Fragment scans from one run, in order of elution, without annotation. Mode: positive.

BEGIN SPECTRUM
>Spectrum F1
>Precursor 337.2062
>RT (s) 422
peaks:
170.0832 (I=27)
319.1967 (I=475)
320.1971 (I=63)
335.1904 (I=65)
337.2061 (I=999)
END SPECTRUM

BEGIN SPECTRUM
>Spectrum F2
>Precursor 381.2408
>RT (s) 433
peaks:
113.0017 (I=999)
139.0174 (I=98)
169.0282 (I=669)
261.1048 (I=107)
319.1964 (I=221)
320.1977 (I=55)
337.2062 (I=482)
338.2125 (I=155)
355.2180 (I=183)
END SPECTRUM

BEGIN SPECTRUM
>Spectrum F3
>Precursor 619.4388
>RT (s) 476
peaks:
287.9481 (I=45)
331.9524 (I=90)
351.9600 (I=66)
353.9539 (I=45)
393.9707 (I=182)
413.9771 (I=134)
415.9744 (I=108)
455.9876 (I=144)
475.9951 (I=195)
477.9899 (I=364)
540.0058 (I=999)
541.0098 (I=93)
558.0176 (I=369)
619.4406 (I=336)
END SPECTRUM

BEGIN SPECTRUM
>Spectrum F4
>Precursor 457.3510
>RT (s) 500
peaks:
134.9828 (I=27)
162.0200 (I=40)
191.0076 (I=28)
363.2837 (I=22)
457.3503 (I=999)
END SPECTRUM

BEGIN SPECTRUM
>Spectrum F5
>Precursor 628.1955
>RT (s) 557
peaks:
167.0554 (I=100)
223.0647 (I=510)
225.0445 (I=218)
281.0527 (I=146)
285.0108 (I=326)
297.0820 (I=99)
299.0624 (I=438)
300.0636 (I=155)
355.0707 (I=999)
356.0713 (I=286)
357.0698 (I=227)
359.0297 (I=177)
371.1028 (I=224)
429.0880 (I=106)
END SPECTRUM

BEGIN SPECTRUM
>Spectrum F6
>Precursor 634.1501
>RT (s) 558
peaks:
158.9633 (I=61)
223.0627 (I=97)
224.0637 (I=69)
225.0645 (I=109)
227.0434 (I=77)
299.0670 (I=123)
300.0636 (I=85)
301.0571 (I=73)
355.0677 (I=75)
356.0662 (I=146)
357.0701 (I=241)
358.0717 (I=181)
359.0676 (I=70)
634.1503 (I=999)
END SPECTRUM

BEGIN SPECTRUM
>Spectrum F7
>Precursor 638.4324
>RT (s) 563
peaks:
87.0465 (I=999)
117.0927 (I=243)
184.8910 (I=246)
203.1278 (I=287)
635.1464 (I=570)
636.1458 (I=567)
END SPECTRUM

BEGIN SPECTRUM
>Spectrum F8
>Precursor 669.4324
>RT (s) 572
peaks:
87.0468 (I=144)
203.1306 (I=42)
417.2456 (I=58)
646.4181 (I=39)
646.9261 (I=50)
669.4338 (I=999)
END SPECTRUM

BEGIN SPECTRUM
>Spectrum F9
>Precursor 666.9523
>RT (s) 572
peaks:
87.0468 (I=999)
200.1235 (I=199)
646.4307 (I=239)
646.9297 (I=659)
END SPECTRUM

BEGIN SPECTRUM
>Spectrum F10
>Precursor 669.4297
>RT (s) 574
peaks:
87.0443 (I=113)
417.2461 (I=48)
646.4273 (I=66)
647.4478 (I=29)
669.4316 (I=999)
END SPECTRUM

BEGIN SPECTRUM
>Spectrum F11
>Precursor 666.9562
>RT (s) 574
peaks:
87.0461 (I=999)
203.1264 (I=242)
646.9248 (I=228)
663.4218 (I=230)
END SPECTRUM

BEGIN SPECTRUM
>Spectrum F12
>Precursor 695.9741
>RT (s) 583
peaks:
87.0455 (I=999)
200.1187 (I=346)
203.1343 (I=312)
675.9475 (I=402)
END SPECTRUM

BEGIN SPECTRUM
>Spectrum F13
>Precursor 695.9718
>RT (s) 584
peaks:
87.0461 (I=999)
117.0939 (I=192)
226.9582 (I=136)
496.3251 (I=148)
675.4460 (I=166)
675.9454 (I=314)
END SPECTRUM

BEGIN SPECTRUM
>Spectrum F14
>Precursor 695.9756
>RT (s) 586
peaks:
87.0462 (I=999)
447.2899 (I=200)
675.4660 (I=215)
675.9504 (I=282)
END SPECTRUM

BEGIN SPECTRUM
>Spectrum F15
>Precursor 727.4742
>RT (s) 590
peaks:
87.0453 (I=133)
200.1222 (I=43)
203.1273 (I=42)
724.8134 (I=65)
725.1454 (I=46)
725.4993 (I=79)
725.8312 (I=44)
727.4744 (I=999)
END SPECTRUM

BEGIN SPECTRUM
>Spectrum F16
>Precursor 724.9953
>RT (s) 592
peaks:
87.0462 (I=999)
117.0932 (I=186)
175.1348 (I=143)
203.1285 (I=372)
591.3754 (I=154)
704.9702 (I=149)
END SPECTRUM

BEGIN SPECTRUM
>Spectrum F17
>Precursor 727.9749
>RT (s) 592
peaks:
87.0458 (I=170)
203.1300 (I=64)
261.1697 (I=34)
704.4757 (I=53)
724.7987 (I=36)
725.1544 (I=61)
725.4944 (I=194)
725.8267 (I=151)
726.1711 (I=57)
726.3723 (I=35)
727.9758 (I=999)
END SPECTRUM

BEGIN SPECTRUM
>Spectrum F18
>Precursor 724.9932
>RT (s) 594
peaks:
87.0476 (I=999)
203.1268 (I=409)
475.2878 (I=224)
END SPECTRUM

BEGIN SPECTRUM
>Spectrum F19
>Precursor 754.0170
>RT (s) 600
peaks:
81.0319 (I=180)
87.0449 (I=999)
200.1223 (I=239)
203.1284 (I=216)
754.0126 (I=137)
END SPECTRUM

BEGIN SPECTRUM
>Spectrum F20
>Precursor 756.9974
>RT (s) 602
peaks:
81.0331 (I=30)
87.0457 (I=235)
99.0848 (I=26)
145.0873 (I=31)
203.1273 (I=63)
756.9950 (I=999)
END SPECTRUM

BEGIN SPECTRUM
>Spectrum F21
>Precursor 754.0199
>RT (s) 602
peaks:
87.0457 (I=999)
117.0942 (I=271)
145.0879 (I=214)
203.1287 (I=333)
261.1682 (I=244)
733.4791 (I=187)
END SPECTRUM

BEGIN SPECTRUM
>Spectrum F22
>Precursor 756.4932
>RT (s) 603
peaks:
87.0451 (I=124)
203.1305 (I=40)
261.1703 (I=36)
533.3284 (I=28)
707.4584 (I=27)
756.4944 (I=999)
END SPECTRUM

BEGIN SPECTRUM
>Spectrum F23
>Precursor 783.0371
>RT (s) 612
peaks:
87.0460 (I=999)
117.0915 (I=402)
203.1291 (I=327)
341.1890 (I=223)
399.2400 (I=206)
725.4954 (I=181)
762.5115 (I=378)
762.9957 (I=221)
763.5186 (I=172)
779.5207 (I=185)
END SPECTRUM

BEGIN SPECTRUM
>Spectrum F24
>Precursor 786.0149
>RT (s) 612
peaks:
87.0457 (I=181)
203.1284 (I=62)
261.1748 (I=32)
707.4567 (I=37)
763.0115 (I=38)
783.5323 (I=66)
783.8790 (I=58)
784.2020 (I=40)
786.0181 (I=999)
END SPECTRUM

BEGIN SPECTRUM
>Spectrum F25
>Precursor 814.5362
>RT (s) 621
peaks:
87.0454 (I=119)
145.0908 (I=22)
200.1221 (I=35)
203.1300 (I=50)
261.1696 (I=34)
791.5261 (I=26)
792.5121 (I=21)
811.5532 (I=23)
812.0664 (I=29)
814.5381 (I=999)
END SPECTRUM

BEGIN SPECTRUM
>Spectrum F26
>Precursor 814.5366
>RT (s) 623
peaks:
87.0453 (I=201)
145.0864 (I=32)
200.1233 (I=30)
203.1321 (I=47)
229.1482 (I=36)
258.1633 (I=31)
399.2449 (I=27)
417.2477 (I=30)
814.5376 (I=999)
END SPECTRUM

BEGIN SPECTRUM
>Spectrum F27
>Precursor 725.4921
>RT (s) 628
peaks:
117.0921 (I=135)
157.1221 (I=75)
380.2468 (I=95)
389.2515 (I=80)
438.2876 (I=69)
447.2898 (I=79)
467.3105 (I=139)
467.8060 (I=61)
496.3300 (I=67)
554.8788 (I=67)
563.3707 (I=80)
621.4132 (I=77)
679.4681 (I=75)
725.4984 (I=999)
END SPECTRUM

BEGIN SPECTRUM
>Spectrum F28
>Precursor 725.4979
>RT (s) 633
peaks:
87.0473 (I=66)
157.1035 (I=105)
158.9661 (I=91)
175.1355 (I=74)
380.2450 (I=87)
409.2688 (I=116)
438.2875 (I=117)
447.2912 (I=97)
467.3081 (I=77)
505.3351 (I=60)
554.3794 (I=86)
621.4245 (I=64)
679.4623 (I=80)
725.4999 (I=999)
END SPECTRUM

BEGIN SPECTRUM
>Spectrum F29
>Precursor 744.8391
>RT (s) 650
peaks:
87.0444 (I=75)
117.0915 (I=114)
157.1042 (I=65)
216.9230 (I=99)
409.2640 (I=72)
447.2964 (I=81)
467.3063 (I=97)
505.3356 (I=63)
554.3740 (I=69)
563.3654 (I=79)
679.4617 (I=78)
737.5173 (I=101)
738.5070 (I=65)
744.8436 (I=999)
END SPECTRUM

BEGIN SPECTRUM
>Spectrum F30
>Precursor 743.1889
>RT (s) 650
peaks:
87.0443 (I=355)
117.0916 (I=999)
186.1266 (I=460)
216.9246 (I=492)
226.9536 (I=523)
409.2691 (I=527)
467.3132 (I=316)
525.8582 (I=300)
563.3738 (I=402)
737.4943 (I=472)
741.5140 (I=562)
END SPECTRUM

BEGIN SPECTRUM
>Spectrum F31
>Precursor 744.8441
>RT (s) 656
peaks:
87.0474 (I=76)
117.0907 (I=57)
175.1342 (I=76)
351.2267 (I=70)
389.2521 (I=62)
409.2685 (I=82)
438.2895 (I=66)
438.7874 (I=91)
447.2898 (I=89)
467.3046 (I=107)
496.3308 (I=97)
554.3730 (I=62)
737.5134 (I=117)
744.8431 (I=999)
END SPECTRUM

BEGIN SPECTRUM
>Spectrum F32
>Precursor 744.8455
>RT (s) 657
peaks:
87.0449 (I=125)
117.0925 (I=67)
175.1360 (I=65)
226.9513 (I=117)
389.2454 (I=81)
438.2888 (I=96)
447.2927 (I=65)
467.3118 (I=143)
496.3254 (I=91)
505.3383 (I=62)
525.8568 (I=66)
621.4160 (I=62)
737.4990 (I=131)
744.8493 (I=999)
END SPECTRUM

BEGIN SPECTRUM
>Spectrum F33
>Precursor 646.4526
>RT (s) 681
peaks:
90.9771 (I=500)
117.0903 (I=680)
158.9685 (I=618)
216.9291 (I=662)
226.9519 (I=643)
389.2506 (I=999)
447.2959 (I=824)
467.3112 (I=537)
505.3390 (I=631)
END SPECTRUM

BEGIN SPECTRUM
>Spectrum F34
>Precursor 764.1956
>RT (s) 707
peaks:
158.9624 (I=143)
216.9211 (I=84)
226.9521 (I=449)
380.2468 (I=89)
389.2557 (I=58)
438.2901 (I=68)
467.3100 (I=73)
467.8073 (I=64)
496.3247 (I=59)
525.3514 (I=56)
563.3843 (I=61)
737.5048 (I=56)
762.5141 (I=111)
764.1924 (I=999)
END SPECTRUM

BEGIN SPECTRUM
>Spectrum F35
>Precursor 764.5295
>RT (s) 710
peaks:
90.9801 (I=112)
117.0921 (I=52)
158.9650 (I=170)
226.9516 (I=488)
294.9407 (I=68)
389.2537 (I=61)
438.2797 (I=58)
467.3105 (I=59)
505.3350 (I=74)
525.8494 (I=51)
612.4186 (I=56)
757.5163 (I=49)
762.5263 (I=92)
764.5290 (I=999)
END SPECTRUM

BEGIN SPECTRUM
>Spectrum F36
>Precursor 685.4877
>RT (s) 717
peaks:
90.9790 (I=250)
158.9674 (I=343)
226.9516 (I=999)
243.9412 (I=291)
389.2537 (I=278)
621.4194 (I=291)
671.1223 (I=220)
END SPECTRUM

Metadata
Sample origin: Mus musculus
Instrument: maXis
Study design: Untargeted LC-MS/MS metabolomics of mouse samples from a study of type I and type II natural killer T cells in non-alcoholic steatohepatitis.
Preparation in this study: C18 reversed-phase UHPLC, Bruker maXis Impact QTOF, positive polarity LC-MS/MS.
Method: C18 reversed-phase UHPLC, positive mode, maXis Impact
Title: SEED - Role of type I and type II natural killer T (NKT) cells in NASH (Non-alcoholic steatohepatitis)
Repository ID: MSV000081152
